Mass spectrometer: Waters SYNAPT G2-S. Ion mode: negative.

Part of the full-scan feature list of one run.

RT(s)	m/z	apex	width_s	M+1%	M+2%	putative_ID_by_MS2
107	143.035	2.5e3	25	-	-
107	141.019	2.0e3	21	-	-
111	301.056	6.4e4	17	-	-
111	245.114	7.2e3	24	-	-
111	227.997	6.5e3	12	-	-
111	260.023	4.5e3	12	-	-
111	353.109	2.9e3	21	-	-
111	431.118	2.7e3	25	-	-
111	124.040	2.1e3	24	-	-
111	124.016	1.6e3	20	-	-
116	357.082	2.6e4	12	-	-
116	461.129	1.1e4	20	-	-
116	278.070	7.1e3	20	-	-
116	429.102	3.5e3	20	-	-
116	131.035	3.0e3	15	-	-
116	227.056	1.6e3	25	-	-
116	287.076	1.6e3	20	-	-
119	203.002	1.1e5	17	-	-	C7H7O5S-
119	204.981	6.1e4	12	-	-
119	233.012	3.3e4	12	-	-
119	125.024	2.0e4	17	-	-
119	123.045	1.1e4	16	-	-
119	167.035	6.2e3	29	-	-
119	605.114	4.3e3	25	-	-
119	249.007	4.1e3	17	-	-
119	329.087	3.9e3	29	-	-
119	413.108	3.6e3	29	-	-
119	153.056	2.8e3	20	-	-
119	389.107	2.3e3	17	-	-
123	194.046	3.9e5	12	-	-
123	150.056	1.2e5	12	-	-	C8H8NO2-
123	246.991	5.3e4	12	-	-
123	151.040	4.8e4	29	-	-
123	211.061	3.6e4	20	-	-
123	162.023	3.6e4	16	6	-
123	377.144	3.4e4	16	-	-
123	375.129	2.9e4	20	20	-
123	232.976	7.7e3	16	-	-
123	277.038	7.4e3	20	-	-
123	417.175	6.9e3	32	-	-
123	543.134	6.7e3	20	24	-
123	227.103	4.6e3	20	-	-
123	215.092	4.0e3	29	-	-
123	165.019	3.6e3	12	-	-
123	148.040	3.6e3	16	-	-
123	291.017	2.9e3	16	-	-
123	443.118	2.6e3	25	-	-
123	272.022	2.5e3	17	-	-
123	169.014	2.3e3	20	-	-
123	415.123	1.9e3	29	-	-
128	188.986	1.4e6	20	-	-	C6H5O5S-
128	121.029	2.0e5	25	-	-
128	109.030	1.9e5	17	-	-
128	303.018	9.4e4	17	-	-
128	361.150	7.1e4	29	16	-
128	181.050	4.9e4	13	-	-
128	338.088	1.9e4	34	-	-
128	305.032	1.3e4	17	-	-
128	415.160	9.3e3	29	26	-
128	258.991	8.7e3	36	-	-
128	119.050	7.2e3	20	-	-
128	128.035	7.0e3	20	-	-
128	387.128	7.0e3	17	-	-
128	224.056	3.9e3	16	-	-
128	145.049	3.7e3	20	-	-
128	321.101	3.6e3	20	-	-
128	108.022	2.6e3	20	-	-
128	323.116	2.0e3	17	-	-
128	231.087	1.5e3	29	-	-
131	261.007	6.6e5	17	8	-
131	273.007	3.6e4	17	-	-	C10H9O7S-
131	247.028	3.5e4	22	-	-
131	359.134	2.2e4	17	17	-
131	341.086	1.2e4	17	-	-
131	163.040	1.1e4	17	-	-
131	293.123	1.1e4	20	-	-
131	193.050	1.1e4	17	-	-
131	230.013	8.7e3	37	-	-
131	137.061	5.1e3	13	-	-
131	445.206	2.3e3	69	-	-
131	385.113	2.0e3	29	-	-
136	369.082	9.9e4	17	-	-
136	252.087	1.8e4	25	-	-
136	391.064	1.1e4	36	-	-
136	363.164	8.0e3	29	-	-
136	423.149	6.6e3	24	-	-
136	220.061	5.4e3	29	-	-
136	373.112	3.6e3	44	-	-
136	203.092	3.0e3	20	-	-
136	337.054	3.0e3	37	-	-
136	359.098	2.8e3	37	-	-
136	259.118	2.7e3	13	-	-
136	213.076	2.6e3	29	-	-
136	209.045	2.2e3	32	-	-
136	160.040	2.1e3	17	-	-
139	218.997	3.4e5	17	-	-	C7H7O6S-
139	371.097	2.6e5	13	14	-
139	216.981	2.1e5	25	-	-
139	203.002	1.3e5	20	-	-
139	275.023	1.2e5	17	9	-
139	245.012	6.5e4	12	-	-
139	393.079	3.9e4	17	-	-
139	377.144	2.0e4	17	17	-
139	161.024	6.5e3	29	-	-
139	222.078	5.9e3	20	-	-
139	135.045	5.4e3	25	-	-
139	137.024	5.1e3	20	-	-
139	179.034	5.1e3	32	-	-
139	195.066	4.6e3	29	-	-
139	399.127	4.2e3	17	-	-
139	303.144	3.7e3	25	-	-
139	383.097	2.6e3	17	-	-
139	429.137	1.6e3	36	-	-
139	391.159	1.6e3	12	-	-
144	212.002	2.4e5	20	-	-
144	250.071	1.7e5	15	-	-
144	145.062	7.1e4	15	-	-
144	399.164	2.8e4	20	20	-
144	175.025	2.8e4	41	7	-
144	217.108	2.1e4	15	-	-
144	113.024	1.6e4	44	-	-
144	289.038	1.4e4	20	-	-
144	165.056	9.1e3	15	-	-
144	431.086	8.6e3	20	-	-
144	191.058	7.2e3	24	-	-
144	149.061	6.0e3	17	-	-
144	191.034	5.9e3	29	-	-
144	239.091	3.7e3	15	-	-
144	210.077	3.7e3	24	-	-
144	132.045	3.5e3	20	-	-
144	190.051	3.2e3	29	-	-
144	443.190	3.0e3	49	27	-
144	309.106	2.9e3	29	-	-
144	147.045	2.4e3	20	-	-
144	306.102	2.2e3	20	-	-
148	287.022	1.6e5	17	-	-
148	401.180	7.6e4	17	17	-
148	241.119	2.2e4	20	13	-
148	207.066	1.2e4	33	-	-
148	427.122	4.5e3	20	-	-
148	617.116	4.0e3	37	-	-
148	335.134	2.5e3	17	-	-
148	347.134	2.1e3	17	-	-
148	417.138	2.1e3	37	-	-
151	371.134	1.2e5	12	16	-
151	275.095	1.5e4	20	-	-
151	419.191	8.8e3	15	-	-
151	439.121	7.6e3	20	-	-
151	305.105	5.9e3	20	-	-
151	601.118	4.7e3	17	-	-
151	549.159	4.4e3	12	-	-
151	603.135	2.8e3	32	-	-
156	259.027	2.3e4	25	-	-
156	367.102	2.3e4	24	-	-
156	359.133	1.7e4	36	16	-
156	471.185	9.5e3	20	29	-
156	257.012	9.4e3	13	-	-
156	199.097	5.2e3	54	14	-
156	215.092	5.1e3	13	-	-
156	521.165	4.9e3	29	-	-
156	177.055	3.7e3	29	-	-
156	455.154	2.5e3	20	-	-
156	237.075	2.3e3	17	-	-
156	389.085	2.2e3	17	-	-
160	201.113	7.3e4	17	-	-
160	523.180	5.6e4	13	-	-
160	535.179	4.5e4	17	27	-
160	242.012	1.0e4	20	-	-
160	343.139	1.0e4	12	-	-
160	453.079	9.2e3	20	-	-
160	269.100	8.5e3	17	-	-
160	130.087	7.7e3	17	-	-
160	379.102	5.6e3	25	-	-
160	229.017	2.8e3	20	-	-
165	345.155	2.2e5	17	-	-	C16H25O8-
165	350.087	2.4e4	17	-	-
165	349.149	2.3e4	17	-	-
165	413.142	1.6e4	17	-	-
165	192.066	6.4e3	17	-	-
165	469.168	6.4e3	33	-	-
165	447.185	4.8e3	17	-	-
165	418.074	4.6e3	17	-	-
165	372.069	3.1e3	12	-	-
165	421.170	2.4e3	44	-	-
165	551.174	1.7e3	20	-	-
168	230.996	9.9e4	21	-	-	C8H7O6S-
168	331.121	6.6e4	13	13	4
168	151.040	3.8e4	20	-	-
168	399.165	3.1e4	17	20	-
168	197.081	9.1e3	20	-	-
168	357.118	7.2e3	17	-	-
168	295.129	4.8e3	36	-	-
168	467.152	3.7e3	17	-	-
168	243.123	2.3e3	45	-	-
173	427.196	1.2e5	15	20	-
173	173.081	2.5e4	20	-	-	C8H13O4-
173	429.210	1.2e4	28	24	-
173	495.183	1.0e4	15	-	-
173	341.123	5.9e3	20	-	-
173	245.012	5.7e3	15	-	-
173	299.077	3.0e3	20	-	-
173	533.163	1.9e3	20	-	-
176	187.007	8.2e4	17	-	-
176	194.045	4.4e4	12	-	-
176	225.076	4.0e4	17	-	-
176	150.056	3.4e4	12	-	-
176	195.065	3.2e4	17	-	-
176	273.007	2.8e4	17	-	-
176	363.164	5.0e3	17	-	-
176	263.052	4.9e3	15	-	-
176	409.058	3.8e3	20	-	-
176	557.258	2.4e3	17	-	-
176	333.136	1.9e3	32	-	-
180	599.105	2.7e4	20	-	-
180	613.120	2.1e4	25	-	-
180	621.086	1.1e4	28	-	-
180	404.192	8.0e3	24	-	-
180	397.149	6.1e3	12	24	-
180	227.129	5.3e3	15	-	-
180	459.091	5.2e3	17	-	-
180	271.063	4.0e3	25	-	-
180	481.131	3.0e3	25	-	-
180	507.205	2.5e3	15	-	-
185	379.160	1.0e5	13	15	-	C16H27O10-
185	119.050	2.3e4	33	-	-
185	165.055	2.3e4	17	-	-
185	255.135	1.8e4	17	-	-
185	401.142	1.6e4	13	-	-
185	427.159	1.3e4	12	-	-
185	193.035	5.6e3	17	-	-
185	377.144	4.9e3	25	-	-
185	145.062	4.8e3	20	-	-
185	123.045	4.4e3	24	-	-
185	447.222	4.4e3	33	-	-
185	383.132	3.8e3	20	-	-
185	519.149	3.2e3	20	-	-
185	449.140	2.9e3	17	-	-
188	537.159	1.1e4	25	-	-
188	193.050	1.1e4	32	-	-
188	459.149	1.1e4	17	-	-
188	629.115	4.4e3	21	-	-
188	185.081	3.4e3	25	-	-
188	550.127	3.2e3	44	-	-
188	207.064	2.4e3	20	-	-
188	431.227	2.2e3	20	-	-
188	484.144	2.1e3	28	-	-
188	403.159	1.9e3	37	-	-
188	275.023	1.9e3	17	-	-
193	425.180	7.6e3	17	22	-
193	219.123	7.4e3	12	-	-
193	199.097	7.0e3	17	-	-
193	239.090	4.5e3	17	-	-
193	375.128	4.5e3	20	-	-
193	212.002	2.3e3	17	-	-
193	349.150	2.2e3	13	-	-
196	162.023	8.0e3	25	-	-
196	429.085	6.0e3	20	-	-
196	439.068	2.8e3	17	-	-
196	441.174	1.5e3	20	-	-
201	439.160	1.5e4	15	26	-
201	439.106	6.8e3	20	-	-
201	267.135	4.9e3	12	-	-
201	615.101	4.8e3	15	32	8
201	285.133	3.1e3	15	-	-
201	637.082	2.1e3	20	25	-
201	341.123	2.0e3	32	-	-
201	269.102	1.9e3	15	-	-
201	555.242	1.7e3	23	-	-
201	255.123	1.6e3	20	-	-
205	333.007	4.9e4	12	-	-	C15H9O7S-
205	253.051	1.9e4	12	-	-
205	383.171	7.3e3	33	-	-
205	193.051	5.8e3	17	-	-
205	244.004	3.3e3	70	27	-
205	385.150	2.5e3	17	-	-
205	415.157	2.5e3	28	-	-
205	183.103	1.8e3	28	-	-
208	535.181	3.0e4	17	23	-
208	453.175	3.0e4	12	24	-
208	363.165	2.8e4	12	16	-
208	449.202	1.1e4	12	20	-
208	447.185	3.6e3	15	-	-
208	349.002	3.4e3	23	-	-
208	471.183	3.0e3	28	25	-
208	431.153	2.9e3	25	-	-
213	197.082	5.8e3	17	-	-
213	258.020	4.5e3	76	30	-
213	219.064	4.4e3	17	-	-
213	135.045	2.0e3	15	-	-
213	271.154	1.8e3	28	-	-
213	363.017	1.5e3	17	-	-
213	153.092	1.5e3	20	-	-
216	383.207	4.8e3	16	-	-
216	455.189	3.3e3	17	-	-
216	267.122	3.2e3	21	-	-
216	377.145	2.5e3	21	-	-
216	251.514	1.7e3	65	-	-
216	227.129	1.6e3	23	-	-
221	207.064	2.8e3	20	-	-
221	243.124	2.4e3	17	-	-
221	269.044	2.1e3	25	-	-
221	273.007	1.8e3	25	-	-
225	361.150	2.4e4	16	16	-
225	441.085	1.1e4	32	-	-
225	383.131	6.5e3	16	-	-
225	343.139	4.6e3	16	-	-
225	545.260	1.4e3	20	-	-
229	383.171	1.2e4	12	-	-
229	447.223	6.1e3	15	23	-
229	393.080	6.0e3	20	-	-
229	193.035	5.3e3	15	-	-
233	245.093	4.7e4	15	-	-
233	199.007	1.2e4	15	-	-
233	241.108	9.7e3	16	-	-
233	263.090	9.0e3	25	-	-
233	251.012	5.9e3	81	-	-
233	197.118	5.6e3	20	-	-
233	535.144	3.8e3	16	-	-
233	535.180	3.1e3	28	-	-
233	119.050	2.6e3	33	-	-
233	475.089	1.7e3	20	-	-
233	181.086	1.4e3	25	-	-
236	399.165	8.0e3	15	27	-
236	245.139	8.0e3	20	-	-
236	267.122	3.2e3	20	-	-
236	201.022	2.0e3	15	-	-
241	425.144	6.0e3	25	-	-
241	389.217	2.3e3	16	-	-
245	203.129	7.2e3	36	-	-
245	447.092	6.7e3	28	-	-
245	383.171	6.1e3	12	-	-
245	287.150	4.7e3	16	-	-
245	451.158	2.4e3	25	-	-
249	477.139	3.5e3	25	-	-
253	386.127	1.4e4	16	19	-
253	401.145	7.2e3	20	-	-
253	465.196	3.9e3	28	-	-
253	245.012	2.2e3	16	-	-
258	423.075	4.2e5	12	18	-	C19H19O9S-
258	187.097	4.5e4	12	8	-	Azelaic acid, C9H16O4 [M-H]-
258	209.079	2.1e4	12	-	-
258	629.117	1.6e4	15	25	10
258	507.148	1.5e4	28	-	-
258	125.097	7.2e3	12	-	-
258	651.098	4.5e3	15	27	-
258	277.066	2.9e3	16	-	-
258	169.087	1.7e3	25	-	-
258	344.121	1.5e3	16	-	-
261	437.090	3.9e4	12	-	-
261	411.201	6.8e3	12	21	-
261	427.196	4.9e3	20	-	-
261	387.165	4.9e3	12	22	-
261	477.103	2.0e3	12	-	-
261	445.190	1.7e3	12	-	-
261	409.148	1.6e3	20	-	-
261	235.926	1.5e3	198	-	-
265	385.186	9.3e3	20	20	-
265	507.207	7.7e3	15	-	-
265	475.217	4.4e3	15	18	-
265	549.159	1.6e3	28	-	-
265	373.149	1.6e3	25	-	-
269	269.101	1.4e4	23	-	-
269	449.201	6.6e3	20	25	-
269	453.175	5.8e3	16	23	-
269	243.124	5.0e3	20	-	-
269	183.102	3.7e3	13	-	-
269	201.113	3.4e3	13	-	-
269	483.224	1.9e3	12	-	-
269	301.038	1.4e3	36	-	-
273	269.150	1.5e5	13	-	-	C13H21N2O4-
273	533.165	3.4e4	25	24	-
273	359.134	1.9e4	17	16	-
273	337.138	8.7e3	13	-	-
273	447.223	4.2e3	17	-	-
273	145.062	3.1e3	25	-	-
273	271.155	2.3e3	17	-	-
278	345.155	1.5e6	12	14	-	C16H25O8-
278	361.150	3.1e5	17	13	-
278	405.176	2.0e5	13	16	-
278	413.142	6.8e4	12	18	-	C17H26NaO10-
278	563.139	1.9e4	16	-	-
278	427.158	1.7e4	20	-	-
278	485.165	1.4e4	17	-	-
278	429.137	1.2e4	17	-	-
278	481.129	6.1e3	17	-	-
278	348.163	3.0e3	33	-	-
278	285.080	2.0e3	17	-	-
278	385.149	1.9e3	32	20	-
278	285.134	1.8e3	28	-	-
278	443.131	1.5e3	13	-	-
278	443.191	1.5e3	17	24	-
278	475.113	1.5e3	17	-	-
281	401.144	3.9e3	20	-	-
281	137.025	3.6e3	17	-	-
281	387.165	3.0e3	28	-	-
286	269.139	5.5e3	15	-	-
286	495.145	1.9e3	15	-	-
289	389.090	2.4e4	12	-	-
289	267.123	3.5e3	20	-	-
293	345.155	1.6e6	12	14	-	C16H25O8-
